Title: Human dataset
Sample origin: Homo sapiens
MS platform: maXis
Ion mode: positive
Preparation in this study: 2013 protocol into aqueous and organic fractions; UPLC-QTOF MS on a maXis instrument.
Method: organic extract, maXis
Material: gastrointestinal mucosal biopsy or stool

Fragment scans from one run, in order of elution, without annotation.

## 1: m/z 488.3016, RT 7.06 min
Large (>25%) at m/z 445.261; 176.990.
Medium (5-25%) at m/z 446.265; 192.954; 479.238; 427.251; 461.229; 294.308; 488.303; 184.070; 194.999; 172.956; 301.137; 145.998.

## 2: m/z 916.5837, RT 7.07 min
Large (>25%) at m/z 466.320; 467.324.
Medium (5-25%) at m/z 294.315; 448.311; 312.324; 468.327; 392.291; 155.008; 184.069; 449.314; 295.314; 313.326.
Small (<5%) at m/z 423.277; 295.217.

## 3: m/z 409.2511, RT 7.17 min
Large (>25%) at m/z 169.019; 112.996; 184.065.
Medium (5-25%) at m/z 264.254; 124.996; 339.205; 94.984; 163.008; 109.097; 337.185; 136.996; 174.021; 181.066; 170.023.

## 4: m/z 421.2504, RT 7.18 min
Large (>25%) at m/z 155.006; 169.019; 112.995; 419.258; 339.208; 121.093; 321.199; 419.297; 184.065; 181.013.
Medium (5-25%) at m/z 357.215; 95.080; 199.017; 175.014.

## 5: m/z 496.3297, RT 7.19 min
Large (>25%) at m/z 355.314.
Medium (5-25%) at m/z 356.316; 324.320; 325.323; 155.008; 357.325; 496.333; 109.099; 169.022; 184.070; 339.217; 216.059; 383.180; 327.287.

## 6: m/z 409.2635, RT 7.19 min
Large (>25%) at m/z 169.024; 113.000.
Medium (5-25%) at m/z 184.071; 264.262; 133.063; 357.226; 264.300; 125.002.
Small (<5%) at m/z 171.028; 173.128; 339.217; 139.009; 164.980; 265.262.

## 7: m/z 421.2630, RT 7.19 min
Large (>25%) at m/z 169.024; 112.999; 419.267; 155.009; 339.212.
Medium (5-25%) at m/z 98.983; 163.010; 133.062; 322.204; 321.203; 265.247; 357.224; 135.119; 247.944.

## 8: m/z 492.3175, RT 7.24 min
Large (>25%) at m/z 320.314; 338.324; 321.316.
Medium (5-25%) at m/z 492.317; 418.286; 474.307; 339.326; 475.308; 338.385; 419.290; 155.005; 411.801; 322.315; 339.202.

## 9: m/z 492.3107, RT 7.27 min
Large (>25%) at m/z 320.309; 338.320.
Medium (5-25%) at m/z 321.313; 492.309; 418.282; 339.319; 474.303; 154.999.
Small (<5%) at m/z 142.018; 322.319; 475.306; 98.979; 312.166; 340.326.

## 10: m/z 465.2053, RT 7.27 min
Large (>25%) at m/z 465.203; 409.147.
Medium (5-25%) at m/z 294.291; 295.298; 312.305; 321.987; 184.062; 392.266; 282.050; 411.149; 161.122; 463.272.
Small (<5%) at m/z 339.193; 172.981.

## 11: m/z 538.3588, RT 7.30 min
Large (>25%) at m/z 184.064.
Medium (5-25%) at m/z 538.359; 104.103; 520.353; 478.306; 124.995; 185.064; 212.913; 504.312; 378.053; 166.064; 258.099; 301.148; 147.107.

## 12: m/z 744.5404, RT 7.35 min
Large (>25%) at m/z 184.071; 603.525; 604.524.
Medium (5-25%) at m/z 605.530; 95.089; 319.257; 267.260; 504.342; 339.287; 664.033; 379.311; 606.542; 337.268; 310.302.

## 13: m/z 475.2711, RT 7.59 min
Large (>25%) at m/z 475.270; 341.299.
Medium (5-25%) at m/z 134.981; 209.017; 342.301; 381.291; 457.263.
Small (<5%) at m/z 443.244; 382.294; 123.115; 176.991; 184.073; 112.999; 267.267.

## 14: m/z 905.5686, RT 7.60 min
Large (>25%) at m/z 169.024; 341.300; 435.279.
Medium (5-25%) at m/z 342.302; 187.034; 113.000; 436.282.
Small (<5%) at m/z 170.027.

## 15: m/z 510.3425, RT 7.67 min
Large (>25%) at m/z 369.327; 341.296; 370.330.
Medium (5-25%) at m/z 338.333; 169.023; 112.999; 339.340; 187.032; 371.330; 155.007.
Small (<5%) at m/z 342.301; 216.056; 98.982.

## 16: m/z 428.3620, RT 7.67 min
Large (>25%) at m/z 428.365; 184.071.
Medium (5-25%) at m/z 369.289; 144.097; 419.237; 221.113; 249.250; 267.264; 176.982; 137.132; 190.119; 313.199; 117.092; 337.166.

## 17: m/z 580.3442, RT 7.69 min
Large (>25%) at m/z 395.342; 155.007; 396.344.
Medium (5-25%) at m/z 173.018; 395.396; 321.309; 409.338; 492.226; 224.979; 184.067; 106.048; 408.336; 133.064; 121.098.

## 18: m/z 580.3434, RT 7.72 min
Large (>25%) at m/z 395.340.
Medium (5-25%) at m/z 396.344; 173.016; 155.007; 98.983; 408.335; 321.302; 477.214; 95.085; 475.299; 322.307; 184.069; 135.119.
Small (<5%) at m/z 111.113.

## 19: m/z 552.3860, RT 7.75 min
Large (>25%) at m/z 184.069.
Medium (5-25%) at m/z 104.105; 552.387; 185.072; 229.921; 124.997; 534.377.
Small (<5%) at m/z 369.323; 535.372.

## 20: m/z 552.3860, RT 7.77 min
Large (>25%) at m/z 184.069; 552.388.
Medium (5-25%) at m/z 104.106; 285.947; 242.954; 184.932; 185.071; 239.939.
Small (<5%) at m/z 262.959; 227.938; 105.106; 534.380; 124.997; 535.379.

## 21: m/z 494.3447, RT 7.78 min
Large (>25%) at m/z 322.337; 184.068; 323.338; 340.348.
Medium (5-25%) at m/z 494.342; 476.335; 324.348; 491.317; 420.318; 465.222; 241.030; 355.202; 236.781; 303.118.

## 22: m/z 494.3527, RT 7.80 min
Large (>25%) at m/z 322.341; 323.346.
Medium (5-25%) at m/z 340.352; 324.347; 341.357; 184.073; 420.312; 465.235; 491.332; 340.389; 140.925; 362.277; 150.950; 155.005.

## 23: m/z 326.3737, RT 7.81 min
Large (>25%) at m/z 326.373.
Medium (5-25%) at m/z 186.220.
Small (<5%) at m/z 187.226; 201.026; 233.895; 211.011; 217.147; 105.085; 185.208; 234.000; 136.083; 255.746; 183.116; 185.232.

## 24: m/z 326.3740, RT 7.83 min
Large (>25%) at m/z 326.374.
Medium (5-25%) at m/z 186.220.
Small (<5%) at m/z 184.204; 187.223; 89.009; 212.141; 151.125; 211.259; 218.905; 257.006; 192.773; 299.066; 185.215; 98.982.

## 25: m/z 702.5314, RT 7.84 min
Large (>25%) at m/z 184.071; 339.286; 313.269.
Medium (5-25%) at m/z 340.290; 185.077; 563.525; 364.257; 519.344; 265.245; 279.264; 390.278; 337.270; 124.997; 375.251.

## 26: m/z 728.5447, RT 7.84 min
Large (>25%) at m/z 339.286; 337.268; 184.073; 587.532; 338.273; 292.294.
Medium (5-25%) at m/z 340.286; 163.018; 307.296; 147.112; 686.511; 367.315; 588.526; 540.228.

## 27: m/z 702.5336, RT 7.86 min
Large (>25%) at m/z 184.073; 339.284; 313.269; 314.273.
Medium (5-25%) at m/z 340.290; 279.265; 622.015; 365.259; 364.256; 506.349; 181.132; 390.275; 565.550; 179.181.

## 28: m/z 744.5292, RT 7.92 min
Large (>25%) at m/z 603.516; 184.069; 604.520; 605.529.
Medium (5-25%) at m/z 95.083; 339.281; 306.271; 185.073; 263.234; 109.098; 341.298; 124.120; 664.031; 337.263.

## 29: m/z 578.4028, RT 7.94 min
Large (>25%) at m/z 184.070.
Medium (5-25%) at m/z 578.400; 104.106; 303.176; 285.167; 395.343; 124.996; 560.404; 186.071; 185.076.
Small (<5%) at m/z 302.137; 493.106; 501.323; 258.111.

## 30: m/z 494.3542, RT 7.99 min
Large (>25%) at m/z 322.343; 340.352.
Medium (5-25%) at m/z 323.346; 494.354; 155.010; 341.356; 476.342; 420.318.
Small (<5%) at m/z 324.348; 142.026.

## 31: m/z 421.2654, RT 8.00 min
Large (>25%) at m/z 155.009; 98.984.
Medium (5-25%) at m/z 184.071; 295.186; 95.087; 156.013; 339.214; 185.012; 344.194; 184.955; 189.013; 419.234; 109.101; 362.277.

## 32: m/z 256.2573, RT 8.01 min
Large (>25%) at m/z 256.258; 102.090.
Medium (5-25%) at m/z 139.072; 97.060; 236.065; 145.105; 150.944; 137.094; 147.079; 210.885; 117.964; 131.970; 183.097; 238.085.

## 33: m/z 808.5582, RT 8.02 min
Large (>25%) at m/z 184.069.
Medium (5-25%) at m/z 146.979; 808.561; 749.485; 625.495; 603.518; 626.503.
Small (<5%) at m/z 185.072.

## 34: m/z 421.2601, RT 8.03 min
Large (>25%) at m/z 155.007; 98.983.
Medium (5-25%) at m/z 339.214; 109.100; 156.008; 340.211; 331.197; 363.158; 124.998; 95.084; 185.008; 339.298; 283.110; 118.921.

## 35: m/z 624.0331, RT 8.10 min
Large (>25%) at m/z 622.029.
Medium (5-25%) at m/z 540.006.
Small (<5%) at m/z 477.988; 475.991; 558.017; 455.988; 393.971.

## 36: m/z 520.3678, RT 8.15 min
Large (>25%) at m/z 348.357; 349.361; 366.367.
Medium (5-25%) at m/z 446.331; 520.367; 367.369; 155.009; 184.072; 364.168; 383.348; 502.358; 350.364; 339.217; 503.355.

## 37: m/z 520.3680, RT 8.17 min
Large (>25%) at m/z 348.358; 366.367; 349.357; 520.371.
Medium (5-25%) at m/z 350.360; 367.371; 155.010; 98.984; 184.073; 363.161; 183.065; 251.043; 478.327; 502.354.

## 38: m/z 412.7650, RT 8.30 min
Large (>25%) at m/z 337.198; 339.211; 319.185; 124.998; 321.201.
Medium (5-25%) at m/z 163.014; 359.236; 357.223; 181.022; 340.209; 320.187; 184.070; 157.194; 341.228.

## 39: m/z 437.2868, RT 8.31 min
Large (>25%) at m/z 169.021; 112.997.
Medium (5-25%) at m/z 184.068; 163.011; 264.266; 178.938.
Small (<5%) at m/z 139.013; 376.311; 94.995; 222.142; 157.101; 171.026; 116.130; 141.963.

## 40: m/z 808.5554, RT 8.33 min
Large (>25%) at m/z 184.069.
Medium (5-25%) at m/z 146.979; 808.556; 625.497; 749.485.
Small (<5%) at m/z 626.504; 603.513; 627.510; 750.487.

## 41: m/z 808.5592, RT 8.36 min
Large (>25%) at m/z 184.069.
Medium (5-25%) at m/z 146.979; 808.558; 625.495; 185.072; 626.500; 749.489; 603.519; 750.494.
Small (<5%) at m/z 604.516.

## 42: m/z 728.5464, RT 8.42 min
Large (>25%) at m/z 339.285; 337.270; 184.074; 338.272.
Medium (5-25%) at m/z 392.286; 340.289; 390.272; 165.162; 111.119; 587.534; 294.315; 351.247; 137.129; 591.517.

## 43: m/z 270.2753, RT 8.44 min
Large (>25%) at m/z 270.275.
Medium (5-25%) at m/z 102.094; 215.148; 149.138.
Small (<5%) at m/z 170.158; 130.125; 117.068; 170.977; 193.002; 99.081; 161.098; 123.085; 141.954; 144.136.

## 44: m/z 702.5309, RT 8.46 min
Large (>25%) at m/z 184.073; 313.271; 339.283; 364.255; 641.371; 561.514; 518.372.
Medium (5-25%) at m/z 340.287; 185.074; 700.429; 341.293; 390.279; 517.381; 257.241.

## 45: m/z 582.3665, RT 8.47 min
Large (>25%) at m/z 397.361; 398.364.
Medium (5-25%) at m/z 173.019; 410.357; 155.009; 525.171; 98.982; 323.323; 106.048; 478.320; 260.045; 526.173; 477.321; 469.107.

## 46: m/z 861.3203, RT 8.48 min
Large (>25%) at m/z 184.072; 204.086; 603.524.
Medium (5-25%) at m/z 604.529; 186.073; 283.014; 185.076; 342.307; 168.062; 109.104; 675.620; 366.131; 265.982; 799.489.

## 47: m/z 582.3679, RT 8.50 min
Large (>25%) at m/z 397.360; 398.363.
Medium (5-25%) at m/z 410.358; 173.020; 155.009; 477.323; 324.332; 98.984; 411.364.
Small (<5%) at m/z 95.086; 184.073; 106.050; 399.368; 186.076.

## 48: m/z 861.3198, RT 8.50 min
Large (>25%) at m/z 184.072; 603.525.
Medium (5-25%) at m/z 204.088; 185.073; 186.074; 604.531; 505.339; 522.485; 205.087; 649.387; 144.066; 350.135; 187.083; 366.130.

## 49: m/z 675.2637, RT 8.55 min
Large (>25%) at m/z 675.261.
Medium (5-25%) at m/z 409.163; 184.069; 185.075; 410.160; 313.262; 367.182; 349.264; 495.164; 351.232.
Small (<5%) at m/z 120.079; 149.099; 302.821; 407.158.

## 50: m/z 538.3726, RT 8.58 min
Large (>25%) at m/z 397.357; 366.361.
Medium (5-25%) at m/z 398.360; 155.007; 399.365; 97.102; 173.017; 142.023; 216.060; 367.368; 538.372; 321.203; 477.138; 507.344.

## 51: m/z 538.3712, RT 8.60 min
Large (>25%) at m/z 397.356; 398.360.
Medium (5-25%) at m/z 366.361; 155.007; 173.017; 184.070.
Small (<5%) at m/z 98.983; 216.058; 123.114; 367.359; 295.190; 111.113; 477.322.

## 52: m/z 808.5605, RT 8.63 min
Large (>25%) at m/z 184.070; 146.979; 808.559; 625.500; 749.489; 626.503; 603.517.
Medium (5-25%) at m/z 750.492; 604.522; 751.496; 627.509.
Small (<5%) at m/z 185.073; 605.525; 265.247.

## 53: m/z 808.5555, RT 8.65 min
Large (>25%) at m/z 146.979; 184.069; 808.555; 625.495; 749.483; 626.498; 603.514.
Medium (5-25%) at m/z 750.485; 604.516; 627.504; 751.490.
Small (<5%) at m/z 465.222; 185.070.

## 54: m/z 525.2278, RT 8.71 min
Large (>25%) at m/z 525.227.
Medium (5-25%) at m/z 391.159; 184.075; 319.187; 504.331; 478.324; 350.376; 109.102; 199.020; 165.969; 283.210; 159.082; 169.031; 173.133.

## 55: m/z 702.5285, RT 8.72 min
Large (>25%) at m/z 339.283; 313.269; 184.072; 314.270.
Medium (5-25%) at m/z 390.262; 340.288; 364.250; 561.516; 265.241; 121.098; 563.523; 239.236; 562.516; 282.275.

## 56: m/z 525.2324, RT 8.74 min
Large (>25%) at m/z 525.232.
Medium (5-25%) at m/z 391.157; 341.303; 313.206; 478.320; 350.376; 504.332; 184.074; 449.215; 183.136; 177.017; 351.427; 137.059; 227.161.

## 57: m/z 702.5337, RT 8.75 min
Large (>25%) at m/z 313.272; 339.285; 184.072; 340.289; 563.536; 279.273.
Medium (5-25%) at m/z 364.261; 314.274; 266.286; 337.273; 109.097; 111.082; 265.254; 97.099.

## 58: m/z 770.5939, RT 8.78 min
Large (>25%) at m/z 184.075.
Medium (5-25%) at m/z 627.534; 629.548; 341.309; 628.532; 185.077; 267.273; 630.551; 339.287; 631.561.
Small (<5%) at m/z 632.560; 770.604; 133.099; 164.011.

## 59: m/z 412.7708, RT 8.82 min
Large (>25%) at m/z 337.198; 319.189; 338.203; 321.203; 184.073; 357.227; 339.212.
Medium (5-25%) at m/z 163.014; 181.024; 125.002; 162.946; 198.970; 319.238; 267.262.

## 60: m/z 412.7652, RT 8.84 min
Large (>25%) at m/z 337.195; 319.184; 321.200; 339.210; 124.997; 163.012; 340.222; 341.228.
Medium (5-25%) at m/z 359.229; 184.073; 338.201; 355.205; 136.996; 240.095.

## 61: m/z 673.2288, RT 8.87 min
Large (>25%) at m/z 673.229.
Medium (5-25%) at m/z 137.131; 184.063; 112.899; 109.057; 236.155; 259.229; 324.943; 213.148; 259.988; 374.079; 426.268; 315.143; 121.093.

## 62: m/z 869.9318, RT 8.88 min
Large (>25%) at m/z 204.078; 186.067; 264.256.
Medium (5-25%) at m/z 138.049; 518.466; 126.049; 366.122; 168.059; 144.059; 536.476; 350.128; 205.080; 184.064; 506.468.

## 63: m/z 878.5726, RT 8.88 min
Large (>25%) at m/z 184.066; 264.257; 536.475; 518.466; 204.077.
Medium (5-25%) at m/z 186.069; 265.262; 146.976; 305.967; 253.262; 124.994; 537.483; 138.050; 604.512.

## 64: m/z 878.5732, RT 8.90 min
Large (>25%) at m/z 184.065; 264.255; 204.078; 536.476.
Medium (5-25%) at m/z 282.267; 518.469; 186.068; 537.476; 138.046; 305.965; 506.467; 519.464; 252.257; 690.613.

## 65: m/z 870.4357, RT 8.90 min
Large (>25%) at m/z 204.078; 186.067; 264.256.
Medium (5-25%) at m/z 126.050; 138.049; 536.477; 518.468; 350.128; 144.059; 366.122; 168.058; 205.082; 265.259; 184.064.

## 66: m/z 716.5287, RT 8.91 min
Large (>25%) at m/z 264.256; 184.064; 518.464; 252.255; 577.487.
Medium (5-25%) at m/z 282.268; 265.258; 536.484; 537.482; 578.495; 506.467; 698.528; 273.250; 283.268.

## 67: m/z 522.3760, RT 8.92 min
Large (>25%) at m/z 350.371; 351.371; 368.379; 184.070.
Medium (5-25%) at m/z 522.383; 155.007; 504.369; 369.391; 448.415; 220.859; 313.096; 448.342; 104.110; 238.104.

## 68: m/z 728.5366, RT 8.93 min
Large (>25%) at m/z 337.264; 339.278.
Medium (5-25%) at m/z 307.293; 184.068; 338.271; 247.237; 392.280; 340.285; 587.518; 265.246; 123.113; 337.307; 294.311; 292.295.

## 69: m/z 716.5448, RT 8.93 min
Large (>25%) at m/z 264.262; 184.069; 518.477; 252.263; 536.487.
Medium (5-25%) at m/z 577.503; 282.273; 265.266; 520.500; 698.537; 519.483; 272.250; 239.227; 582.337.

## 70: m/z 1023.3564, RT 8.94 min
Large (>25%) at m/z 204.081.
Medium (5-25%) at m/z 366.126; 350.135; 126.055; 144.063; 205.084; 168.062; 512.177; 186.073; 367.133; 138.053.
Small (<5%) at m/z 187.075; 184.073; 156.850.

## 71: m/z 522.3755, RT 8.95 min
Large (>25%) at m/z 350.367; 351.372.
Medium (5-25%) at m/z 368.377; 504.367; 155.006; 522.373; 369.387; 448.338; 505.361; 351.416.
Small (<5%) at m/z 504.324; 370.387; 104.105; 95.083.

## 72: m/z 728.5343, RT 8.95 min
Large (>25%) at m/z 337.263; 339.280; 184.067.
Medium (5-25%) at m/z 392.277; 340.281; 307.293; 338.266; 294.307; 587.519; 265.246; 390.266; 135.113; 133.096; 263.225.

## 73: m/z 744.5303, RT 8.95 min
Large (>25%) at m/z 184.069; 603.515; 605.523; 604.520.
Medium (5-25%) at m/z 606.530; 265.247; 95.082; 339.276; 151.147; 263.235; 306.271; 109.099; 135.111; 149.131.

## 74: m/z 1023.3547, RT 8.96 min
Large (>25%) at m/z 204.082; 350.133; 186.071.
Medium (5-25%) at m/z 366.129; 168.061; 138.051; 222.092; 205.079; 351.141; 144.062; 513.176; 519.488; 184.066; 605.526.

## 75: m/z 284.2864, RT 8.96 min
Large (>25%) at m/z 284.287.
Medium (5-25%) at m/z 176.852; 204.862; 115.962; 135.081; 121.101; 135.114; 172.087; 128.104; 51.000; 105.071; 116.103; 185.093; 145.102.

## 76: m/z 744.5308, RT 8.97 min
Large (>25%) at m/z 184.068; 603.517; 604.518.
Medium (5-25%) at m/z 605.528; 185.069; 341.299; 123.114; 605.610; 109.100; 263.233; 147.115; 306.270; 249.250; 264.230.

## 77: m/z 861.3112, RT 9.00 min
Large (>25%) at m/z 184.070; 603.520.
Medium (5-25%) at m/z 204.082; 185.080; 186.074; 506.342; 124.997; 168.057; 604.519; 366.133; 339.290; 173.842; 283.011; 577.496.

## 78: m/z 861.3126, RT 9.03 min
Large (>25%) at m/z 184.071; 603.517.
Medium (5-25%) at m/z 204.082; 604.529; 168.066; 478.344; 341.295; 267.263; 146.978; 679.547; 185.070; 283.993; 554.753; 127.970.

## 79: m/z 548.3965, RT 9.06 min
Large (>25%) at m/z 376.387; 394.398; 377.389.
Medium (5-25%) at m/z 506.355; 548.398; 155.007; 334.161; 474.366; 395.398; 447.277; 378.395; 530.379; 504.334; 507.356.

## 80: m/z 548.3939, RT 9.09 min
Large (>25%) at m/z 376.385; 394.394.
Medium (5-25%) at m/z 377.388; 155.006; 548.393; 395.402; 506.348; 530.379; 334.164; 163.012; 313.198; 474.356; 335.171; 531.394.

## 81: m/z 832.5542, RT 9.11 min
Large (>25%) at m/z 184.069; 649.493; 773.486; 146.978.
Medium (5-25%) at m/z 832.554; 650.497; 652.577; 651.437; 776.567; 774.484; 651.507; 830.525; 185.071; 341.297.

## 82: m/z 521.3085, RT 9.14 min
Large (>25%) at m/z 521.307.
Medium (5-25%) at m/z 350.374; 184.070; 140.063.
Small (<5%) at m/z 237.218; 344.196; 503.294; 124.999; 185.071; 331.109; 374.226; 169.047; 186.926; 405.211.

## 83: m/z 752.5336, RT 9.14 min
Large (>25%) at m/z 361.263; 184.069; 362.264.
Medium (5-25%) at m/z 294.309; 105.067; 613.532; 363.273; 146.977; 185.071; 551.493; 121.099; 109.099; 365.296; 204.183.

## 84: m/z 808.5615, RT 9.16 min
Large (>25%) at m/z 184.070; 146.979; 808.560; 625.500; 749.488.
Medium (5-25%) at m/z 603.518; 750.494; 626.505; 604.520; 465.229; 627.508; 751.495.
Small (<5%) at m/z 185.074; 124.999.

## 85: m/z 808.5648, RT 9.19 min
Large (>25%) at m/z 184.071; 146.980; 808.564; 625.503; 749.490.
Medium (5-25%) at m/z 603.522; 750.495; 626.507; 604.523.
Small (<5%) at m/z 185.072; 465.227; 627.510; 751.497; 629.456.

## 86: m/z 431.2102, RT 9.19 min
Large (>25%) at m/z 431.210.
Medium (5-25%) at m/z 184.076; 389.807; 116.054; 174.995; 339.211; 339.282; 157.019; 252.087; 185.015; 196.006; 230.101; 193.053; 204.080.

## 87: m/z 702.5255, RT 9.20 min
Large (>25%) at m/z 339.281; 184.069; 313.269; 563.527; 264.265; 283.277.
Medium (5-25%) at m/z 364.254; 266.283; 314.265; 111.114; 257.237; 279.261; 282.272; 121.103.

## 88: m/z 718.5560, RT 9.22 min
Large (>25%) at m/z 184.071.
Medium (5-25%) at m/z 577.507; 185.072; 718.563; 506.344; 578.510; 319.180; 337.194; 124.999; 264.265.
Small (<5%) at m/z 91.918; 239.234; 109.102; 102.092.

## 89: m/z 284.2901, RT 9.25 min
Large (>25%) at m/z 284.290; 282.217; 134.094; 211.130.
Medium (5-25%) at m/z 106.071; 210.122; 90.973; 133.085; 167.145; 269.222; 115.050; 101.990; 81.106; 145.100.

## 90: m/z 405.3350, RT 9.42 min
Large (>25%) at m/z 184.075; 264.269; 405.334.
Medium (5-25%) at m/z 265.275; 125.002; 164.112; 185.042; 339.225; 360.330; 403.316; 98.988; 202.170; 207.043; 321.217.

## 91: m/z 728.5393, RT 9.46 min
Large (>25%) at m/z 337.266; 339.279; 338.270; 392.283; 184.069.
Medium (5-25%) at m/z 589.528; 340.283; 390.265; 137.131; 587.527; 351.241; 292.296; 307.289; 306.276.
